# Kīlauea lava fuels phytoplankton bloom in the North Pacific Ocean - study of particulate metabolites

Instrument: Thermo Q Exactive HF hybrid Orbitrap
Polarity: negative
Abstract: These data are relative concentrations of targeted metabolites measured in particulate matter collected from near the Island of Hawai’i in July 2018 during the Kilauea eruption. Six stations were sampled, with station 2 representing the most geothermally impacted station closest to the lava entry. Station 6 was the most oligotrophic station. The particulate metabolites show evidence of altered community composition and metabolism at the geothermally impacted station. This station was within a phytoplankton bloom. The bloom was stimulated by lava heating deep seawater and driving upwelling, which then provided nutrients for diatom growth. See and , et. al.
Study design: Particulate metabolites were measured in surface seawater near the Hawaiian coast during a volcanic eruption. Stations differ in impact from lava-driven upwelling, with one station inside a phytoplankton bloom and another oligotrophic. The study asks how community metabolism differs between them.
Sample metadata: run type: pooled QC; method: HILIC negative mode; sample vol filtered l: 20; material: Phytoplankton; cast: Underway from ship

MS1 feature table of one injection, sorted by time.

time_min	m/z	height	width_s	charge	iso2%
16.95	250.9629	7.3e4	11	-	-
16.97	60.8694	3.1e5	7	-	-
16.98	61.0091	1.3e5	31	-	-
17.00	311.3988	6.7e4	11	-	-
17.01	560.8769	1.3e5	14	-	-
17.01	184.9375	1.1e5	68	-	-
17.01	212.8343	6.9e4	17	-	-
17.03	85.0284	5.8e4	10	-	-
17.04	214.0818	2.1e5	10	-	-
17.06	346.8725	2.6e5	14	-	-
17.06	98.0237	1.2e5	28	-	-
17.06	109.9410	1.1e5	45	-	-
17.09	133.0174	7.4e4	25	-	-
17.11	348.8701	2.2e5	14	-	-
17.11	224.8776	1.1e5	16	-	-
17.14	139.9373	6.4e4	8	-	-
17.15	107.0352	2.7e5	4	-	-
17.15	60.9474	1.3e5	10	-	-
17.15	172.9763	7.9e4	12	-	-
17.15	120.0557	7.0e4	16	-	-
17.17	348.9130	5.0e4	10	-	-
17.18	98.9548	5.9e4	5	-	-
17.20	270.0662	1.2e5	35	-	-
17.20	117.0183	7.2e4	6	-	-
17.21	60.9742	1.1e5	5	-	-
17.24	199.1698	5.3e4	13	-	-
17.26	240.8708	7.9e4	7	-	-
17.28	117.0397	1.6e5	26	-	-
17.29	61.1146	3.3e5	6	-	-
17.29	61.0170	3.0e5	6	-	-
17.29	209.0089	1.9e5	9	-	-
17.29	121.0285	1.9e5	62	-	-
17.29	165.0187	1.1e5	22	-	-
17.32	214.0803	2.4e5	34	-	-
17.34	134.8937	2.1e5	9	-	-
17.35	118.9259	2.3e5	14	-	-
17.35	195.9055	1.8e5	16	-	-
17.37	134.9597	1.2e5	27	-	-
17.37	316.8907	8.6e4	12	-	-
17.37	145.0974	8.3e4	21	-	-
17.38	61.0169	3.3e5	8	-	-
17.38	143.9147	2.2e5	15	-	-
17.40	78.9177	2.6e5	16	-	-
17.40	107.0352	2.3e5	12	-	-
17.40	60.9672	2.0e5	18	-	-
17.40	60.9667	1.5e5	38	-	-
17.40	132.0558	1.4e5	31	-	-
17.40	135.9817	8.3e4	49	-	-
17.41	118.9317	7.1e4	7	-	-
17.41	355.8708	5.9e4	10	-	-
17.43	112.9846	6.6e4	6	-	-
17.44	60.9475	1.9e5	27	-	-
17.44	61.0359	1.8e5	15	-	-
17.44	228.9271	5.9e4	5	-	-
17.44	193.9729	5.8e4	10	-	-
17.46	98.9548	6.6e4	6	-	-
17.46	312.8973	5.6e4	12	-	-
17.49	214.0805	2.5e5	35	-	-
17.49	227.7382	1.2e5	12	-	-
17.51	240.8710	8.0e4	4	-	-
17.51	218.9697	7.8e4	10	-	-
17.52	61.0270	2.0e5	22	-	-
17.52	133.0173	9.0e4	13	-	-
17.52	139.9372	6.0e4	18	-	-
17.54	166.9517	7.0e4	9	-	-
17.55	138.0189	9.3e4	33	-	-
17.55	270.0661	9.0e4	21	-	-
17.55	161.9793	6.9e4	6	-	-
17.57	234.9474	5.9e4	7	-	-
17.60	60.9741	9.7e4	14	-	-
17.60	283.6374	9.6e4	382	-	-
17.60	63.9996	9.3e4	8	-	-
17.61	228.0701	9.5e4	39	-	-
17.63	60.8694	3.1e5	4	-	-
17.64	112.9846	7.7e4	6	-	-
17.67	193.9729	6.8e4	28	-	-
17.69	112.9362	2.5e5	9	-	-
17.69	60.9673	1.3e5	17	-	-
17.70	61.0270	2.5e5	28	-	-
17.70	363.8700	8.0e4	8	-	-
17.70	228.9272	6.4e4	6	-	-
17.70	117.0183	6.3e4	9	-	-
17.70	87.0076	6.1e4	14	-	-
17.72	141.0006	1.7e5	40	-	-
17.72	240.8708	8.2e4	6	-	-
17.74	98.0237	1.1e5	11	-	-
17.75	91.0291	1.1e5	8	-	-
17.75	212.8343	9.9e4	19	-	-
17.75	199.1699	6.5e4	13	-	-
17.77	60.9668	1.6e5	11	-	-
17.77	61.0276	9.9e4	8	-	-
17.77	214.8327	6.8e4	5	-	-
17.78	157.0116	8.4e4	7	-	-
17.78	135.9818	7.9e4	5	-	-
17.81	60.9794	1.2e5	14	-	-
17.81	96.9764	8.8e4	7	-	-
17.84	127.8964	1.1e5	50	-	-
17.86	212.8345	6.5e4	5	-	-
17.87	134.9597	1.2e5	41	-	-
17.89	227.7388	1.2e5	10	-	-
